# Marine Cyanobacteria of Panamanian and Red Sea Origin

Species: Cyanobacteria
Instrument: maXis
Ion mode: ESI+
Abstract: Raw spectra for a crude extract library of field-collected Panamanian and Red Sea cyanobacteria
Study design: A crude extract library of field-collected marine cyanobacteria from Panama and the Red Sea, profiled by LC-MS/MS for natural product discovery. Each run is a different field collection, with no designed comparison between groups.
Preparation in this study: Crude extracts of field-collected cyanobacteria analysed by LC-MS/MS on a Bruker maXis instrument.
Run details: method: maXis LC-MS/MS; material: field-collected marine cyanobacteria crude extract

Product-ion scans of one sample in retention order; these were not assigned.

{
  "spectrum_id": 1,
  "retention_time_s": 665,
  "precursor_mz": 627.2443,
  "mzs": [109.0639, 139.0107, 151.0823, 165.1277, 177.1617, 183.0642, 202.1266, 211.1392, 223.0974, 234.1548, 251.0929, 266.1386, 277.1585, 280.1562, 283.1239, 289.2059, 371.1013, 459.2218, 463.3039, 467.3403, 494.1763, 531.2343, 533.2731, 535.2689, 539.1874, 540.1865, 567.2120, 568.2161, 569.2126, 599.2435, 600.1916, 600.2614, 625.3505, 625.4216, 625.5715, 627.2385],
  "intensities": [4.6, 4.9, 4.7, 4.5, 4.4, 4.4, 4.0, 4.4, 3.8, 6.3, 4.3, 11.1, 3.8, 7.8, 8.4, 4.1, 5.8, 9.5, 4.9, 4.2, 4.4, 5.1, 4.5, 7.4, 6.9, 5.7, 20.9, 14.5, 8.3, 5.4, 4.3, 4.0, 4.7, 4.0, 4.7, 100.0]
}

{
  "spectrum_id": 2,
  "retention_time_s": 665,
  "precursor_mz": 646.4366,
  "mzs": [165.1301, 177.0859, 216.0980, 218.1582, 223.0960, 228.1418, 234.1517, 235.1402, 241.1049, 256.1338, 262.1442, 280.1540, 281.1611, 283.1206, 284.1269, 320.1529, 362.1625, 391.2159, 417.2324, 472.2679, 473.2718, 474.2762, 532.2941, 533.3073, 534.2958, 548.3889, 584.3909, 585.3869, 586.4023, 587.4005, 628.4893, 643.4431, 643.6002, 644.4153, 644.6033, 646.4282],
  "intensities": [5.6, 6.8, 7.3, 6.4, 12.0, 7.3, 13.7, 5.6, 9.8, 12.6, 11.0, 10.0, 5.9, 7.0, 7.7, 14.7, 6.7, 5.7, 6.2, 11.0, 7.1, 5.3, 7.9, 12.7, 6.8, 5.4, 17.0, 6.6, 6.6, 10.0, 5.5, 5.3, 10.6, 44.1, 7.7, 100.0]
}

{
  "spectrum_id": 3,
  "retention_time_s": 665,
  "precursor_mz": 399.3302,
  "mzs": [95.0895, 107.0848, 121.1053, 135.1162, 137.0572, 139.0907, 163.1481, 173.0895, 175.1278, 177.0903, 187.1051, 191.1094, 203.0952, 205.1915, 213.1645, 215.1469, 217.1292, 247.2372, 298.3112, 381.3078, 397.1811, 397.2852, 399.3271],
  "intensities": [7.4, 5.9, 4.9, 13.2, 6.3, 6.1, 5.4, 7.0, 5.3, 14.1, 6.5, 5.7, 10.2, 5.8, 6.1, 5.9, 6.1, 7.7, 11.2, 5.5, 10.2, 4.9, 100.0]
}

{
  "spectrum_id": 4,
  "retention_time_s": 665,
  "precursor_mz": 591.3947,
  "mzs": [145.0998, 253.0759, 295.1656, 334.2377, 335.2471, 338.2456, 350.0216, 367.1323, 419.6942, 433.2373, 461.1612, 461.2435, 462.2448, 463.2125, 464.2171, 473.2332, 476.2196, 478.2808, 479.2602, 480.2647, 507.2862, 523.2668, 523.3112, 533.2508, 534.2567, 535.2634, 549.2490, 550.2521, 551.2642, 552.2646, 570.4369, 575.3032, 576.3033, 589.3868, 589.4507, 591.3862],
  "intensities": [13.4, 10.5, 8.6, 12.1, 6.5, 12.6, 9.9, 9.9, 9.0, 11.8, 9.4, 11.5, 8.5, 14.1, 10.9, 8.5, 48.4, 16.8, 22.0, 6.8, 6.7, 13.4, 9.7, 76.3, 18.8, 7.0, 24.6, 16.4, 73.9, 32.9, 9.0, 17.3, 14.4, 8.5, 13.0, 100.0]
}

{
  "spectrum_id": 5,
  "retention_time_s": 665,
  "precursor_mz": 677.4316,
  "mzs": [159.0816, 189.0918, 193.0896, 239.2388, 279.0862, 297.1082, 311.2986, 326.2877, 335.1313, 375.1405, 393.1437, 435.1534, 458.3862, 505.2813, 506.2869, 507.2834, 533.2532, 534.2640, 535.2769, 536.2623, 561.3378, 562.3383, 565.3015, 591.5046, 617.3985, 618.4254, 659.4224, 674.2393, 674.3318, 674.4617, 674.5644, 675.3384, 675.3847, 675.4715, 677.4221],
  "intensities": [5.1, 3.9, 5.2, 6.3, 8.0, 5.2, 4.1, 4.4, 5.7, 5.4, 11.4, 6.5, 4.3, 17.1, 6.5, 8.4, 4.4, 4.0, 12.4, 5.8, 6.8, 6.5, 5.2, 3.8, 11.5, 4.9, 4.3, 5.0, 20.9, 13.2, 5.8, 20.5, 10.3, 12.3, 100.0]
}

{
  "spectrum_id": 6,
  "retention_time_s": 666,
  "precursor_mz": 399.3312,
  "mzs": [95.0883, 110.1069, 121.1025, 123.1138, 135.0807, 135.1189, 136.1200, 137.0596, 149.0629, 161.0946, 163.0738, 175.1162, 177.0911, 177.1669, 185.1286, 187.1091, 191.1048, 193.1968, 245.1549, 247.2374, 248.2444, 252.7311, 271.2067, 275.2317, 289.1826, 299.3144, 377.8686, 381.3075, 382.3238],
  "intensities": [79.7, 56.4, 63.9, 100.0, 44.4, 36.1, 31.6, 60.9, 42.1, 31.6, 38.4, 29.3, 45.9, 50.4, 31.6, 31.6, 32.3, 72.2, 36.1, 57.1, 51.9, 42.9, 61.6, 34.6, 45.9, 61.6, 44.4, 29.3, 35.3]
}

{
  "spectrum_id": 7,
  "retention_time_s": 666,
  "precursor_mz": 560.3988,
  "mzs": [105.0674, 121.0635, 133.0627, 134.0679, 151.0777, 179.0695, 181.1221, 197.0802, 198.0828, 208.1315, 209.1208, 227.1164, 236.1247, 237.1336, 257.1040, 276.1280, 279.0810, 284.2022, 299.1561, 319.1357, 320.1452, 336.1442, 337.1443, 339.1015, 369.2274, 388.2518, 448.2650, 450.2625, 451.2313, 481.3618, 503.3366, 519.4993, 542.4591, 558.3774, 558.5257, 560.3921],
  "intensities": [3.6, 8.6, 6.8, 5.1, 15.2, 25.4, 8.6, 19.4, 3.7, 3.0, 3.3, 4.1, 8.4, 2.9, 2.9, 7.3, 2.9, 4.4, 4.2, 3.4, 3.1, 7.7, 4.9, 3.5, 10.7, 2.9, 9.4, 3.0, 5.2, 3.9, 4.8, 4.1, 3.1, 58.8, 5.1, 100.0]
}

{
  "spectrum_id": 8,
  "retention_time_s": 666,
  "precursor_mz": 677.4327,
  "mzs": [146.1221, 207.1054, 260.2314, 261.0717, 279.0859, 317.2556, 393.1536, 417.4295, 458.3820, 461.2399, 462.2294, 505.2737, 506.2737, 525.3723, 531.4825, 534.2629, 535.2674, 536.2777, 547.2728, 562.3496, 565.3005, 566.3134, 617.4019, 618.3992, 657.6285, 660.5966, 674.3329, 674.4551, 675.4708, 677.4229],
  "intensities": [7.4, 6.1, 4.5, 6.9, 8.5, 4.3, 6.5, 4.3, 4.0, 9.2, 6.4, 27.0, 9.9, 6.6, 3.9, 4.8, 19.9, 14.3, 7.3, 4.0, 6.3, 4.8, 25.5, 5.1, 5.1, 4.2, 8.4, 23.1, 28.1, 100.0]
}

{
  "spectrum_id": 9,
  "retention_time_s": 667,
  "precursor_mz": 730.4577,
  "mzs": [120.9241, 153.0885, 181.0823, 195.0856, 249.1082, 252.2316, 260.1670, 261.1664, 282.1452, 283.1542, 298.2360, 300.1614, 306.1712, 318.1715, 328.1511, 332.1829, 346.1641, 364.1640, 385.1794, 388.1829, 498.2838, 500.3000, 541.3038, 558.5165, 559.2933, 561.3351, 570.4616, 572.5262, 610.4115, 612.4248, 618.3116, 670.4257, 672.4474, 728.5118, 728.6938, 730.4525],
  "intensities": [7.3, 8.0, 7.4, 7.3, 8.5, 11.6, 14.7, 13.4, 10.9, 13.6, 12.7, 18.5, 13.6, 8.3, 8.8, 7.8, 26.7, 10.8, 7.5, 13.7, 12.0, 8.5, 9.4, 8.2, 9.4, 9.0, 8.7, 8.5, 9.8, 18.9, 7.7, 11.7, 7.9, 9.0, 7.5, 100.0]
}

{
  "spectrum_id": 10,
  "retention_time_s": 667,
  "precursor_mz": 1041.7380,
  "mzs": [133.0854, 477.3205, 526.3388, 557.4047, 563.3491, 591.3868, 592.3904, 623.4790, 624.4254, 632.4167, 640.3339, 647.4033, 878.6450, 1036.7511, 1037.7629, 1037.8102, 1038.7635, 1039.6597, 1041.7277],
  "intensities": [7.3, 9.0, 4.0, 4.6, 3.8, 29.1, 9.8, 3.0, 4.1, 3.4, 4.0, 3.4, 3.9, 5.8, 10.1, 5.4, 6.9, 5.4, 100.0]
}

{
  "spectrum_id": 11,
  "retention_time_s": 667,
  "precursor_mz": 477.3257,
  "mzs": [95.0822, 98.0576, 105.0727, 107.0875, 123.0810, 139.0906, 151.0751, 153.0548, 154.0599, 155.0630, 163.1043, 197.0821, 241.2483, 253.0704, 254.0623, 284.1416, 291.2388, 305.1626, 311.2887, 314.1968, 357.2261, 362.1915, 365.1922, 366.1978, 367.2109, 461.4681, 466.2498, 475.2248, 475.3396, 475.4773],
  "intensities": [6.5, 13.1, 6.5, 9.9, 10.6, 7.8, 6.8, 100.0, 28.9, 9.0, 7.2, 9.6, 9.4, 12.4, 6.9, 13.3, 8.6, 7.7, 22.3, 8.4, 6.2, 10.3, 44.7, 14.3, 8.1, 8.4, 10.2, 7.1, 10.6, 8.6]
}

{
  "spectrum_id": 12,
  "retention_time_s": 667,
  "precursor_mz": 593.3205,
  "mzs": [313.1085, 335.2112, 422.2430, 433.2372, 445.1990, 446.1992, 449.2353, 460.2256, 461.2303, 462.2320, 463.2095, 474.2354, 476.2560, 477.2609, 478.2627, 479.2545, 487.2374, 491.2421, 495.2737, 521.2601, 523.2645, 524.2681, 533.2532, 534.2590, 535.2642, 537.3309, 549.2476, 550.2596, 551.2650, 552.2672, 553.2724, 575.3026, 576.3030, 591.2969, 591.3855, 593.3124],
  "intensities": [1.3, 1.4, 2.0, 1.8, 1.3, 1.7, 2.6, 7.3, 6.0, 1.3, 1.8, 1.5, 2.4, 3.0, 1.4, 2.4, 2.2, 2.0, 1.9, 2.0, 4.3, 2.6, 24.9, 13.3, 3.5, 1.4, 1.7, 1.5, 30.0, 14.2, 3.1, 14.8, 6.4, 4.1, 24.5, 100.0]
}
